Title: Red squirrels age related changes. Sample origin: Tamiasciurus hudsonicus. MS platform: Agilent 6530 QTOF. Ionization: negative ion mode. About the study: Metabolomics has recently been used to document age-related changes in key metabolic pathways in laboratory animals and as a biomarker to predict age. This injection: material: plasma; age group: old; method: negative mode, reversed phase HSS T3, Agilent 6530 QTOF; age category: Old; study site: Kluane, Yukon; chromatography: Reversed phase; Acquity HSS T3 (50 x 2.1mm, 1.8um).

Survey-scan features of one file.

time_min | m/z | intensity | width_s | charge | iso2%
22.32 | 400.213 | 1.6e4 | 4 | 1 | -
22.33 | 299.202 | 9.2e4 | 4 | 1 | 3
22.33 | 794.535 | 5.9e4 | 3 | 1 | 14
22.34 | 478.295 | 2.4e4 | 3 | 1 | -
22.34 | 955.541 | 1.2e4 | 3 | 1 | 63
22.34 | 983.622 | 9.3e3 | 3 | 1 | 23
22.35 | 367.191 | 2.1e4 | 3 | - | -
22.35 | 729.419 | 1.3e4 | 6 | 1 | -
22.35 | 631.477 | 1.0e4 | 3 | 1 | 20
22.37 | 590.347 | 5.9e4 | 4 | 1 | 8
22.37 | 251.202 | 3.4e4 | 3 | 1 | -
22.37 | 670.395 | 6.9e4 | 3 | 1 | 8
22.37 | 638.368 | 1.8e4 | 3 | 1 | -
22.37 | 660.366 | 1.1e4 | 3 | - | -
22.38 | 614.347 | 3.4e4 | 3 | 1 | 9
22.38 | 720.409 | 9.2e3 | 3 | 1 | 27
22.39 | 762.421 | 8.7e3 | 2 | 1 | -
22.40 | 239.201 | 3.2e4 | 3 | 1 | -
22.40 | 526.295 | 1.2e4 | 3 | 1 | -
22.41 | 473.364 | 2.2e4 | 3 | 1 | -
22.41 | 551.359 | 1.6e4 | 3 | 1 | -
22.41 | 343.228 | 9.3e3 | 3 | 1 | -
22.42 | 556.319 | 7.3e4 | 5 | 1 | 34
22.42 | 506.326 | 1.1e4 | 5 | 1 | 9
22.43 | 566.348 | 9.0e5 | 4 | 1 | 6
22.44 | 478.295 | 1.8e5 | 3 | 1 | 5
22.44 | 400.215 | 9.8e3 | 3 | - | -
22.47 | 297.243 | 1.6e4 | 3 | 1 | -
22.47 | 271.228 | 3.7e4 | 3 | 1 | -
22.47 | 696.408 | 2.0e4 | 3 | 1 | 24
22.47 | 664.385 | 9.1e3 | 5 | 1 | -
22.49 | 557.335 | 1.2e4 | 4 | - | -
22.50 | 227.202 | 8.4e4 | 3 | 1 | 1
22.50 | 311.169 | 2.6e4 | 15 | 1 | -
22.50 | 295.189 | 2.1e4 | 3 | 1 | -
22.50 | 659.416 | 1.7e4 | 3 | 1 | -
22.50 | 327.127 | 8.9e3 | 3 | - | -
22.50 | 273.208 | 8.5e3 | 3 | 1 | -
22.51 | 616.362 | 8.5e3 | 3 | 1 | 12
22.52 | 436.284 | 8.8e3 | 3 | - | -
22.52 | 554.348 | 2.2e5 | 3 | 1 | -
22.52 | 544.317 | 2.7e4 | 3 | 1 | 36
22.52 | 399.275 | 2.1e4 | 3 | 1 | -
22.52 | 389.247 | 1.9e4 | 3 | 1 | -
22.52 | 341.269 | 1.4e4 | 3 | 1 | -
22.52 | 622.339 | 1.3e4 | 3 | 1 | -
22.53 | 391.288 | 3.7e4 | 18 | 1 | 10
22.53 | 377.273 | 3.7e4 | 19 | 1 | -
22.53 | 466.295 | 8.8e3 | 3 | - | -
22.54 | 301.217 | 9.8e3 | 3 | 1 | -
22.55 | 526.352 | 2.4e4 | 3 | 1 | -
22.55 | 712.438 | 8.7e3 | 4 | 1 | -
22.56 | 592.363 | 5.0e4 | 3 | 1 | 9
22.57 | 277.218 | 2.9e5 | 4 | 1 | 2
22.57 | 345.205 | 3.1e4 | 4 | 1 | -
22.57 | 740.436 | 1.4e4 | 3 | 1 | -
22.57 | 682.393 | 9.9e3 | 2 | 1 | -
22.57 | 664.418 | 9.4e3 | 2 | - | -
22.57 | 790.452 | 8.2e3 | 4 | 1 | 33
22.58 | 609.492 | 1.2e4 | 4 | 1 | 20
22.58 | 623.507 | 1.1e4 | 4 | 1 | -
22.58 | 577.424 | 1.1e4 | 3 | 1 | -
22.58 | 690.399 | 1.0e4 | 5 | - | -
22.59 | 800.580 | 8.3e3 | 3 | 1 | -
22.60 | 462.299 | 1.3e4 | 3 | 1 | -
22.61 | 568.364 | 2.8e5 | 3 | 1 | 6
22.61 | 558.334 | 3.1e4 | 3 | 1 | 39
22.61 | 636.354 | 1.4e4 | 2 | - | -
22.62 | 480.310 | 2.5e4 | 3 | 1 | -
22.62 | 691.408 | 1.9e4 | 4 | - | -
22.62 | 776.581 | 9.0e3 | 3 | 1 | 16
22.62 | 253.218 | 1.7e5 | 4 | 1 | 2
22.62 | 321.203 | 2.9e4 | 3 | 1 | -
22.62 | 722.426 | 1.7e4 | 3 | 1 | 20
22.62 | 726.455 | 1.2e4 | 4 | 1 | -
22.62 | 299.224 | 1.0e4 | 3 | 1 | -
22.62 | 529.424 | 9.7e3 | 3 | 1 | -
22.62 | 585.492 | 9.7e3 | 4 | 1 | 23
22.62 | 716.418 | 8.8e3 | 5 | - | -
22.63 | 413.307 | 1.3e4 | 3 | 1 | 27
22.63 | 599.508 | 1.2e4 | 4 | 1 | 17
22.63 | 634.390 | 1.1e4 | 3 | 1 | -
22.64 | 552.368 | 3.5e4 | 3 | 1 | 7
22.65 | 692.414 | 1.8e4 | 5 | 1 | -
22.66 | 636.389 | 6.0e4 | 2 | 1 | -
22.66 | 743.403 | 1.6e4 | 4 | - | -
22.67 | 675.414 | 1.0e5 | 3 | 1 | 11
22.67 | 369.207 | 2.5e4 | 3 | 1 | -
22.67 | 417.302 | 3.3e4 | 4 | 1 | -
22.67 | 961.589 | 2.9e4 | 3 | 1 | 64
22.67 | 633.493 | 2.8e4 | 4 | 1 | 18
22.67 | 625.426 | 1.5e4 | 3 | 1 | -
22.69 | 301.218 | 1.4e5 | 4 | 1 | -
22.69 | 824.583 | 4.4e4 | 3 | 1 | -
22.69 | 647.509 | 2.8e4 | 4 | 1 | 18
22.70 | 568.365 | 6.2e5 | 4 | 1 | 6
22.70 | 480.311 | 1.9e5 | 3 | 1 | 5
22.70 | 558.335 | 4.3e4 | 5 | 1 | 37
22.70 | 717.423 | 2.9e4 | 3 | 1 | 13
22.71 | 241.218 | 3.4e4 | 2 | 1 | -
22.72 | 698.426 | 2.5e4 | 3 | 1 | 11
22.72 | 636.355 | 1.3e4 | 3 | 1 | -
22.72 | 852.562 | 1.5e4 | 4 | 1 | -
22.73 | 327.234 | 7.0e4 | 3 | 1 | 3
22.73 | 943.630 | 1.0e4 | 4 | 1 | -
22.74 | 303.234 | 7.0e5 | 3 | 1 | 2
22.74 | 371.221 | 3.5e4 | 3 | 1 | -
22.74 | 635.513 | 1.6e4 | 3 | - | -
22.74 | 919.631 | 1.5e4 | 2 | 1 | -
22.74 | 666.399 | 1.3e4 | 4 | 1 | 29
22.74 | 629.455 | 1.0e4 | 2 | 1 | -
22.74 | 710.422 | 9.6e3 | 4 | 1 | 36
22.74 | 299.259 | 8.9e3 | 4 | 1 | -
22.75 | 339.208 | 3.0e4 | 2 | 1 | 27
22.75 | 605.455 | 3.0e4 | 3 | 1 | 14
22.75 | 802.596 | 2.4e4 | 3 | 1 | -
22.75 | 401.290 | 1.1e4 | 3 | 1 | -
22.76 | 279.234 | 3.4e6 | 3 | 1 | 2
22.76 | 315.210 | 1.3e5 | 3 | 1 | 32
22.76 | 347.221 | 1.2e5 | 4 | 1 | 3
22.76 | 581.457 | 9.5e4 | 4 | 1 | 9
22.76 | 611.509 | 5.0e4 | 4 | 1 | 17
22.76 | 391.284 | 4.9e4 | 2 | 1 | -
22.76 | 325.238 | 4.6e4 | 3 | 1 | -
22.76 | 377.273 | 4.1e4 | 10 | 1 | 14
22.76 | 559.474 | 3.7e4 | 3 | 1 | 9
22.76 | 311.169 | 3.6e4 | 5 | 1 | 7
22.76 | 398.133 | 2.2e4 | 3 | 1 | 38
22.76 | 452.187 | 1.7e4 | 7 | 1 | 10
22.76 | 367.245 | 1.6e4 | 3 | 1 | 42
22.76 | 116.928 | 1.3e4 | 3 | 1 | -
22.77 | 625.524 | 4.4e4 | 4 | 1 | 14
22.77 | 642.397 | 3.7e4 | 3 | 1 | 20
22.77 | 895.632 | 2.8e4 | 4 | 1 | 62
22.77 | 379.158 | 2.7e4 | 4 | 1 | 9
22.77 | 337.189 | 1.9e4 | 4 | 1 | -
22.77 | 594.379 | 1.3e4 | 4 | 1 | 11
22.77 | 649.445 | 1.2e4 | 3 | - | -
22.77 | 661.400 | 1.1e4 | 5 | 1 | 54
22.77 | 686.422 | 3.2e4 | 5 | 1 | -
22.81 | 267.233 | 2.0e4 | 4 | 1 | -
22.81 | 916.554 | 8.5e3 | 5 | 1 | -
22.83 | 464.315 | 1.8e4 | 3 | 1 | -
22.83 | 950.562 | 1.0e4 | 6 | 1 | 41
22.85 | 582.378 | 1.7e4 | 3 | 1 | -
22.85 | 890.544 | 1.3e4 | 7 | - | -
22.85 | 866.572 | 1.1e4 | 5 | 1 | -
22.85 | 718.432 | 9.9e3 | 5 | 1 | 23
22.85 | 934.565 | 9.2e3 | 10 | 1 | -
22.87 | 587.509 | 2.3e4 | 3 | 1 | 19
22.87 | 445.333 | 1.6e4 | 5 | 1 | 10
22.88 | 255.234 | 1.2e6 | 3 | 1 | 2
22.88 | 323.221 | 9.9e4 | 3 | 1 | -
22.88 | 305.249 | 9.8e4 | 3 | 1 | 3
22.88 | 533.457 | 6.7e4 | 3 | 1 | 7
22.88 | 301.239 | 6.6e4 | 3 | 1 | 5
22.88 | 391.289 | 6.3e4 | 19 | 1 | -
22.88 | 601.524 | 6.1e4 | 4 | 1 | 13
22.88 | 638.424 | 5.0e4 | 4 | 1 | 16
22.88 | 511.474 | 2.8e4 | 3 | 1 | 8
22.88 | 594.397 | 2.6e4 | 3 | 1 | -
22.88 | 515.352 | 2.5e4 | 3 | 1 | 38
22.88 | 466.331 | 2.1e4 | 3 | 1 | -
22.88 | 428.188 | 2.0e4 | 4 | 1 | 12
22.88 | 823.634 | 1.7e4 | 4 | 1 | 57
22.88 | 355.159 | 1.6e4 | 4 | 1 | 10
22.88 | 381.260 | 1.5e4 | 3 | - | -
22.88 | 313.194 | 1.4e4 | 3 | - | -
22.88 | 291.210 | 1.1e4 | 2 | 1 | -
22.88 | 848.655 | 1.1e4 | 3 | - | -
22.88 | 613.400 | 1.1e4 | 4 | 1 | 43
22.88 | 652.406 | 9.8e3 | 4 | 1 | 22
22.88 | 374.133 | 8.9e3 | 3 | 1 | 42
22.88 | 495.369 | 8.1e3 | 3 | 1 | -
22.89 | 329.250 | 1.3e5 | 2 | 1 | 3
22.89 | 479.376 | 1.2e5 | 3 | 1 | 6
22.89 | 397.236 | 1.4e4 | 3 | 1 | -
22.89 | 373.237 | 8.7e3 | 3 | 1 | -
22.92 | 872.534 | 2.0e4 | 8 | 1 | -
22.92 | 880.593 | 4.5e4 | 3 | 1 | 18
22.92 | 896.585 | 1.1e4 | 4 | - | -
22.92 | 874.544 | 1.1e4 | 11 | - | -
22.92 | 870.559 | 8.3e3 | 2 | 1 | -
22.96 | 885.552 | 2.9e4 | 35 | - | -
22.96 | 381.257 | 2.1e4 | 3 | 1 | 33
22.96 | 665.431 | 1.5e4 | 5 | 1 | 47
22.96 | 522.287 | 1.4e4 | 3 | 1 | -
22.96 | 653.473 | 1.2e4 | 4 | 1 | -
22.96 | 830.520 | 1.0e4 | 18 | 1 | -
22.96 | 889.724 | 8.4e3 | 3 | - | -
22.97 | 281.249 | 3.3e6 | 3 | 1 | 2
22.97 | 349.237 | 1.4e5 | 4 | 1 | 3
22.97 | 585.488 | 1.2e5 | 3 | 1 | 8
22.97 | 317.225 | 1.1e5 | 3 | 1 | 32
22.97 | 327.254 | 8.3e4 | 3 | 1 | -
22.97 | 627.540 | 7.0e4 | 4 | 1 | 15
22.97 | 563.505 | 6.8e4 | 3 | 1 | 8
22.97 | 690.455 | 5.1e4 | 5 | 1 | 17
22.97 | 646.428 | 4.4e4 | 4 | 1 | 19
22.97 | 901.681 | 4.1e4 | 4 | 1 | 56
22.97 | 381.174 | 2.8e4 | 4 | 1 | -
22.97 | 454.203 | 2.4e4 | 6 | 1 | 11
22.97 | 339.208 | 1.9e4 | 3 | 1 | -
22.97 | 400.148 | 1.9e4 | 3 | - | -
22.97 | 926.703 | 1.1e4 | 4 | 1 | 36
22.97 | 905.829 | 1.6e4 | 3 | 1 | 18
22.97 | 812.509 | 1.5e4 | 4 | 1 | -
22.97 | 659.551 | 1.4e4 | 3 | 1 | 42
22.97 | 669.580 | 1.3e4 | 3 | 1 | -
22.97 | 704.434 | 9.3e3 | 5 | 1 | 24
22.97 | 814.523 | 9.0e3 | 19 | 1 | -
22.98 | 850.547 | 2.2e4 | 6 | 1 | -
23.00 | 331.265 | 1.5e4 | 3 | 1 | -
23.01 | 856.536 | 1.2e4 | 8 | 1 | -
23.02 | 876.561 | 1.6e4 | 5 | 1 | -
23.04 | 407.317 | 9.3e3 | 3 | 1 | -
23.05 | 269.249 | 2.9e4 | 3 | 1 | -
23.05 | 902.569 | 1.5e4 | 14 | 1 | -
23.05 | 337.236 | 8.8e3 | 3 | 1 | -
23.06 | 834.550 | 5.9e4 | 5 | 1 | 15
23.06 | 442.204 | 9.6e3 | 3 | 1 | -
23.06 | 824.516 | 8.4e3 | 6 | 1 | 57
23.07 | 307.265 | 3.0e4 | 3 | 1 | 4
23.08 | 894.601 | 8.6e3 | 7 | 1 | -
23.09 | 832.535 | 8.3e4 | 5 | 1 | -
23.09 | 918.570 | 1.9e4 | 9 | 1 | -
23.09 | 822.509 | 9.7e3 | 6 | 1 | -
23.11 | 860.563 | 2.2e4 | 5 | - | -
23.13 | 295.264 | 1.1e4 | 3 | 1 | -
23.14 | 858.552 | 4.8e4 | 5 | 1 | -
23.14 | 900.558 | 3.6e4 | 8 | 1 | -
23.14 | 842.553 | 1.2e4 | 4 | 1 | 32
23.19 | 217.952 | 1.3e4 | 9 | 1 | -
23.20 | 144.923 | 1.0e4 | 7 | 1 | -
23.21 | 412.193 | 1.1e4 | 2 | - | -
23.22 | 878.577 | 3.2e4 | 4 | 1 | 17
23.22 | 456.219 | 2.8e4 | 6 | 1 | -
23.22 | 694.486 | 4.2e4 | 3 | 1 | 18
23.23 | 283.265 | 5.3e5 | 3 | 1 | 2
23.23 | 351.252 | 5.6e4 | 4 | 1 | 3
23.23 | 589.518 | 4.1e4 | 3 | 1 | 8
23.23 | 383.190 | 2.0e4 | 4 | 1 | 9
23.23 | 329.270 | 1.8e4 | 3 | 1 | -
23.23 | 932.753 | 8.3e3 | 3 | 1 | 34
23.24 | 907.728 | 3.3e4 | 3 | 1 | 56
23.24 | 650.458 | 2.5e4 | 3 | 1 | 20
23.24 | 669.462 | 1.4e4 | 4 | 1 | 48
23.24 | 824.525 | 1.2e4 | 5 | 1 | 51
23.25 | 834.552 | 8.0e4 | 4 | 1 | 15
23.27 | 902.560 | 1.0e4 | 7 | 1 | -
23.27 | 818.556 | 5.4e4 | 3 | 1 | 14
23.27 | 412.193 | 8.1e3 | 3 | - | -
23.31 | 482.234 | 1.2e4 | 4 | 1 | 12
23.32 | 309.280 | 4.4e4 | 3 | 1 | 5
23.32 | 377.268 | 1.3e4 | 3 | 1 | -
23.33 | 862.578 | 5.9e4 | 6 | 1 | 14
23.33 | 844.570 | 2.0e4 | 5 | 1 | -
23.33 | 852.546 | 9.1e3 | 7 | 1 | 52
23.37 | 884.554 | 8.6e3 | 10 | - | -
23.38 | 860.568 | 8.1e4 | 6 | 1 | -
23.38 | 850.540 | 1.0e4 | 10 | 1 | -
23.38 | 928.555 | 1.0e4 | 7 | 1 | -
23.38 | 848.565 | 8.2e3 | 5 | 1 | -
23.39 | 173.925 | 8.7e3 | 18 | - | -
23.40 | 217.952 | 2.3e4 | 19 | 1 | 7
23.42 | 816.541 | 4.5e4 | 7 | 1 | -
23.49 | 842.557 | 1.7e4 | 9 | 1 | -
23.49 | 858.551 | 1.3e4 | 4 | 1 | -
23.55 | 774.531 | 8.0e3 | 4 | 1 | 19
23.56 | 862.583 | 1.6e5 | 4 | 1 | 13
23.56 | 930.570 | 1.9e4 | 5 | 1 | 19
23.56 | 852.554 | 1.8e4 | 5 | 1 | 47
23.60 | 846.588 | 6.8e4 | 4 | 1 | 13
23.60 | 914.576 | 9.3e3 | 4 | 1 | 20
23.60 | 836.559 | 8.9e3 | 4 | 1 | 46
23.64 | 886.579 | 4.1e4 | 5 | 1 | -
23.64 | 818.555 | 8.3e3 | 6 | 1 | -
23.65 | 870.587 | 1.1e4 | 6 | 1 | -
23.67 | 311.295 | 2.2e4 | 4 | 1 | -
23.67 | 719.535 | 1.1e4 | 4 | 1 | 14
23.68 | 484.251 | 1.6e4 | 4 | 1 | 10
23.73 | 888.593 | 9.0e3 | 12 | 1 | -
23.77 | 745.551 | 2.7e4 | 4 | 1 | 13
23.77 | 868.571 | 8.6e3 | 5 | 1 | -
23.78 | 844.572 | 5.2e4 | 9 | 1 | -
23.78 | 912.564 | 8.9e3 | 10 | 1 | -
23.79 | 834.543 | 9.7e3 | 10 | 1 | 43
23.82 | 621.437 | 1.1e4 | 4 | 1 | -
23.84 | 619.289 | 9.3e3 | 19 | 1 | 10
23.87 | 733.550 | 3.2e4 | 3 | 1 | 14
23.87 | 886.576 | 2.5e4 | 4 | 1 | -
23.90 | 144.923 | 1.3e4 | 18 | 1 | -
23.91 | 100.934 | 3.4e4 | 7 | 1 | -
23.91 | 421.227 | 2.8e4 | 6 | 1 | -
23.91 | 446.377 | 2.0e4 | 4 | 1 | 5
23.92 | 130.944 | 4.6e4 | 7 | 1 | 5
23.93 | 581.367 | 4.4e5 | 4 | 1 | 40
23.93 | 305.179 | 5.0e4 | 4 | 1 | 7
23.93 | 591.394 | 2.5e4 | 4 | 1 | 12
23.93 | 325.184 | 2.0e4 | 11 | 1 | 8
23.93 | 870.586 | 9.5e3 | 4 | 1 | 26
23.96 | 744.564 | 1.3e4 | 3 | 1 | 14
23.96 | 774.530 | 1.3e4 | 4 | 1 | 17
23.96 | 734.536 | 1.1e4 | 3 | 1 | 42
24.01 | 824.546 | 2.1e4 | 6 | 1 | 14
24.06 | 800.546 | 4.3e4 | 4 | 1 | 14
24.09 | 659.513 | 1.1e4 | 3 | 1 | -
24.10 | 747.568 | 2.8e5 | 4 | 1 | 11
24.10 | 737.538 | 2.9e4 | 6 | 1 | 46
24.12 | 815.554 | 2.5e4 | 6 | 1 | 13
24.15 | 600.520 | 9.1e3 | 4 | 1 | 10
24.15 | 812.545 | 8.6e3 | 4 | 1 | 21
24.17 | 850.562 | 6.3e4 | 4 | 1 | 14
24.17 | 918.548 | 1.0e4 | 3 | 1 | 20
24.17 | 840.533 | 8.6e3 | 3 | 1 | 43
24.18 | 788.975 | 9.4e3 | 22 | 1 | 5
24.18 | 788.546 | 2.7e4 | 4 | 1 | -
24.19 | 491.359 | 8.6e3 | 6 | 1 | 14
24.21 | 339.327 | 2.1e4 | 3 | 1 | -
24.22 | 826.563 | 1.8e5 | 5 | 1 | 13
24.23 | 800.546 | 3.8e4 | 5 | 1 | -
24.23 | 738.509 | 2.5e4 | 3 | 1 | 16
24.23 | 816.533 | 1.7e4 | 6 | 1 | 46
24.24 | 894.549 | 1.6e4 | 7 | 1 | 18
24.24 | 773.581 | 1.4e4 | 4 | 1 | 15
24.28 | 365.343 | 9.0e3 | 4 | 1 | -
24.29 | 776.547 | 3.6e4 | 4 | 1 | 14
24.32 | 749.583 | 2.2e4 | 4 | 1 | 13
24.32 | 814.562 | 1.3e4 | 5 | 1 | -
24.34 | 840.531 | 8.6e3 | 3 | 1 | 50
24.35 | 850.561 | 6.8e4 | 4 | 1 | 16
24.35 | 918.548 | 1.1e4 | 4 | 1 | 21
24.37 | 761.580 | 1.5e4 | 3 | - | -
24.38 | 894.548 | 1.6e4 | 4 | 1 | -
24.40 | 816.533 | 2.0e4 | 4 | 1 | 46
24.41 | 826.563 | 3.0e5 | 4 | 1 | 14
24.43 | 738.510 | 1.2e5 | 4 | 1 | 12
24.44 | 746.515 | 9.4e3 | 4 | 1 | 16
24.47 | 802.563 | 4.8e5 | 6 | 1 | 12
24.48 | 714.510 | 1.7e5 | 4 | 1 | 10
24.49 | 582.511 | 8.2e4 | 3 | 1 | 8
24.49 | 792.533 | 2.5e4 | 7 | 1 | 45
24.49 | 788.524 | 1.8e4 | 4 | 1 | 19
24.50 | 572.481 | 8.8e3 | 3 | 1 | 36
24.52 | 870.548 | 1.3e4 | 4 | 1 | 17
24.54 | 920.563 | 8.3e3 | 4 | 1 | 17
24.55 | 852.577 | 1.3e5 | 4 | 1 | 14
24.55 | 842.546 | 1.1e4 | 4 | 1 | 42
24.56 | 790.559 | 9.4e3 | 4 | 1 | -
24.58 | 764.524 | 1.2e5 | 4 | 1 | 14
24.60 | 828.579 | 3.0e5 | 5 | 1 | 13
24.61 | 740.526 | 1.9e5 | 4 | 1 | -
24.61 | 820.549 | 9.2e3 | 11 | - | -
24.62 | 818.549 | 2.0e4 | 10 | - | -
24.63 | 896.566 | 1.3e4 | 11 | 1 | -
24.67 | 687.546 | 3.4e4 | 3 | 1 | 10
24.68 | 775.598 | 1.0e5 | 4 | 1 | 14
24.68 | 746.516 | 3.1e4 | 3 | 1 | 24
24.68 | 742.536 | 2.5e4 | 5 | 1 | -
24.68 | 608.527 | 1.9e4 | 3 | 1 | 9
24.68 | 774.554 | 9.8e3 | 5 | - | -
24.68 | 504.269 | 8.5e3 | 6 | 1 | -
24.68 | 819.554 | 1.0e4 | 10 | - | -
24.69 | 852.579 | 9.1e4 | 4 | 1 | -
24.69 | 861.553 | 6.4e4 | 5 | 1 | 17
24.69 | 833.522 | 5.7e4 | 5 | 1 | 14
24.69 | 885.553 | 5.4e4 | 5 | 1 | -
24.69 | 887.566 | 4.4e4 | 5 | 1 | 16
24.69 | 325.185 | 2.2e4 | 7 | 1 | 8
24.69 | 857.522 | 2.0e4 | 5 | 1 | 28
24.69 | 485.274 | 1.9e4 | 4 | 1 | 20
24.69 | 146.925 | 8.7e3 | 5 | - | -
24.69 | 754.540 | 8.2e3 | 6 | 1 | -
24.70 | 112.986 | 9.6e4 | 5 | 1 | 1
24.70 | 768.550 | 1.3e4 | 5 | 1 | 28
24.70 | 116.928 | 1.1e4 | 4 | 1 | -
24.70 | 810.565 | 1.1e4 | 4 | 1 | 36
24.70 | 931.724 | 9.5e3 | 5 | 1 | 30
24.71 | 764.527 | 2.4e5 | 4 | 1 | 16
24.72 | 144.923 | 2.3e4 | 7 | - | -
24.72 | 773.538 | 1.2e4 | 6 | - | -
24.72 | 878.591 | 8.8e3 | 4 | 1 | 22
24.73 | 722.516 | 2.1e5 | 3 | 1 | 13
24.73 | 584.527 | 7.1e4 | 4 | 1 | 8
24.73 | 840.578 | 3.8e4 | 4 | 1 | -
24.73 | 574.498 | 2.3e4 | 3 | 1 | 35
24.73 | 790.530 | 1.5e4 | 3 | 1 | -
24.73 | 518.290 | 1.5e4 | 7 | 1 | -
24.73 | 130.944 | 5.6e4 | 7 | 1 | 5
24.73 | 514.277 | 5.1e4 | 6 | 1 | 11
24.73 | 100.934 | 4.7e4 | 7 | 1 | -
24.73 | 752.527 | 3.0e4 | 3 | 1 | -
24.73 | 772.532 | 8.1e3 | 7 | - | -
24.74 | 778.562 | 4.1e4 | 5 | 1 | 14
24.75 | 628.553 | 1.6e4 | 4 | 1 | -
24.79 | 816.578 | 9.1e4 | 4 | 1 | -
24.79 | 884.563 | 1.1e4 | 5 | - | -
24.79 | 806.550 | 8.7e3 | 4 | 1 | 47
24.82 | 854.592 | 2.4e4 | 8 | 1 | 16
24.83 | 596.526 | 1.1e4 | 4 | 1 | 9
